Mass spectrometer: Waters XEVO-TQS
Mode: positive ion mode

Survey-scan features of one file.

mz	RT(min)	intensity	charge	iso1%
84.498	6.85	3.7e7	-	-
85.139	6.85	3.6e7	-	-
84.434	6.85	3.3e7	-	-
251.763	6.85	2.0e7	-	-
100.188	6.85	1.8e7	-	-
99.932	6.85	1.7e7	-	-
363.432	6.85	1.7e7	-	-
251.827	6.85	1.7e7	-	-
251.699	6.85	1.6e7	-	-
251.635	6.85	1.5e7	-	-
251.955	6.85	1.5e7	-	-
251.507	6.85	1.3e7	-	-
252.147	6.85	1.3e7	-	-
326.871	6.85	1.3e7	-	-
364.008	6.85	9.9e6	-	-
84.818	6.88	4.9e7	-	-
654.866	6.88	4.6e7	-	-
98.139	6.88	4.5e7	-	-
166.469	6.88	4.3e7	-	-
542.765	6.95	7.1e7	-	-
655.186	7.02	4.4e7	-	-
655.122	7.02	4.2e7	-	-
655.250	7.02	3.6e7	-	-
656.722	7.09	3.9e7	-	-
657.042	7.09	3.8e7	-	-
657.170	7.09	3.2e7	-	-
656.850	7.12	3.8e7	-	-
657.106	7.12	3.8e7	-	-
656.530	7.12	3.8e7	-	-
656.914	7.12	3.7e7	-	-
656.466	7.12	3.5e7	-	-
656.402	7.12	2.8e7	-	-
146.681	7.15	5.9e7	-	-
146.553	7.15	5.6e7	-	-
423.937	7.15	4.8e7	-	-
423.809	7.15	4.6e7	-	-
423.873	7.15	4.5e7	-	-
424.065	7.15	4.4e7	-	-
424.001	7.15	4.2e7	-	-
424.193	7.15	4.2e7	-	-
656.786	7.15	3.8e7	-	-
654.674	7.19	3.4e7	-	-
252.404	7.26	7.3e7	-	-
363.368	7.26	6.4e7	-	-
358.310	7.26	4.8e7	-	-
363.496	7.26	4.4e7	-	-
658.643	7.26	3.8e7	-	-
658.259	7.26	3.8e7	-	-
614.341	7.29	5.6e7	-	-
614.405	7.29	5.4e7	-	-
363.432	7.29	4.2e7	-	-
658.131	7.29	4.2e7	-	-
658.579	7.29	4.0e7	-	-
658.515	7.29	3.9e7	-	-
658.451	7.29	3.9e7	-	-
658.323	7.29	3.8e7	-	-
526.247	7.32	6.9e7	-	-
526.439	7.32	6.9e7	-	-
526.311	7.32	6.7e7	-	-
526.503	7.32	6.6e7	-	-
526.055	7.32	6.4e7	-	-
526.375	7.32	6.2e7	-	-
526.119	7.32	6.1e7	-	-
526.631	7.32	5.9e7	-	-
526.567	7.32	5.7e7	-	-
482.263	7.36	7.4e7	-	-
482.391	7.36	6.6e7	-	-
482.455	7.36	6.5e7	-	-
482.199	7.36	6.4e7	-	-
482.327	7.36	6.4e7	-	-
482.519	7.36	6.3e7	-	-
482.135	7.36	6.1e7	-	-
482.071	7.36	5.8e7	-	-
422.016	7.36	4.3e7	-	-
421.568	7.39	6.2e7	-	-
421.440	7.39	6.0e7	-	-
421.504	7.39	5.8e7	-	-
421.632	7.39	5.6e7	-	-
421.696	7.39	5.5e7	-	-
421.760	7.39	5.0e7	-	-
421.888	7.39	5.0e7	-	-
421.376	7.39	5.0e7	-	-
421.824	7.39	4.8e7	-	-
761.073	7.39	4.6e7	-	-
760.881	7.39	4.6e7	-	-
760.817	7.39	4.5e7	-	-
422.144	7.39	4.5e7	-	-
421.312	7.39	4.4e7	-	-
422.080	7.39	4.2e7	-	-
421.952	7.39	4.2e7	-	-
761.201	7.39	4.1e7	-	-
423.681	7.39	3.8e7	-	-
423.617	7.39	3.8e7	-	-
423.553	7.39	3.7e7	-	-
716.708	7.43	6.7e7	-	-
672.727	7.43	5.6e7	-	-
716.836	7.43	5.0e7	-	-
672.791	7.43	4.7e7	-	-
672.855	7.43	4.4e7	-	-
717.220	7.43	4.1e7	-	-
